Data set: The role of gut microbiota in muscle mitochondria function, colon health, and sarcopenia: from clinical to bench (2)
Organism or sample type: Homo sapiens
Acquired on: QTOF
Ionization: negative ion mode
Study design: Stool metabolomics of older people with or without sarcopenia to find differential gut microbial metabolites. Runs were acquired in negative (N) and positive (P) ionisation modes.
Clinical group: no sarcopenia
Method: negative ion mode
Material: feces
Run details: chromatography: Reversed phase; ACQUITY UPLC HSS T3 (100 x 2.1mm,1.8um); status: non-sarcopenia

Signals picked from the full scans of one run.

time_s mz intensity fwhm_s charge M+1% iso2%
268 262.070 1.3e3 5 2 24 -
269 444.187 7.9e2 3 - - -
269 329.102 5.2e2 3 - - -
269 479.157 4.4e2 3 - - -
269 1036.993 2.8e2 10 - - -
269 421.198 1.6e3 3 1 24 -
269 220.115 9.0e2 3 - - -
269 417.168 5.0e2 3 - - -
269 146.058 5.0e2 2 - - -
269 243.898 4.6e2 28 - - -
269 280.123 4.3e2 2 - - -
269 199.097 3.9e2 21 - - -
269 484.193 3.6e2 2 - - -
269 271.154 3.6e2 6 - - -
269 166.866 3.3e2 2 - - -
270 121.029 1.9e3 3 - - -
270 231.124 5.3e2 3 - - -
270 127.871 4.4e2 16 - - -
270 201.889 2.9e2 4 - - -
270 144.045 1.2e3 3 - - -
270 220.098 9.8e2 3 - - -
270 514.892 3.3e2 28 - - -
271 269.045 1.5e3 6 1 19 -
271 179.841 4.5e2 10 - - -
271 349.175 4.3e2 7 - - -
271 238.108 6.8e2 3 - - -
271 416.216 4.2e2 2 - - -
272 403.869 9.4e2 4 - - -
272 405.867 7.7e2 4 - - -
272 486.237 7.6e2 4 - - -
272 285.964 4.2e2 10 - - -
272 361.223 3.1e2 2 - - -
272 288.014 1.6e3 5 - - -
272 467.123 1.5e3 3 1 28 36
272 481.089 6.8e2 4 - - -
272 153.092 4.2e2 2 - - -
273 173.118 1.6e3 3 - - -
273 220.846 4.5e2 29 - - -
273 983.990 3.5e2 32 - - -
273 201.802 9.6e2 37 - - -
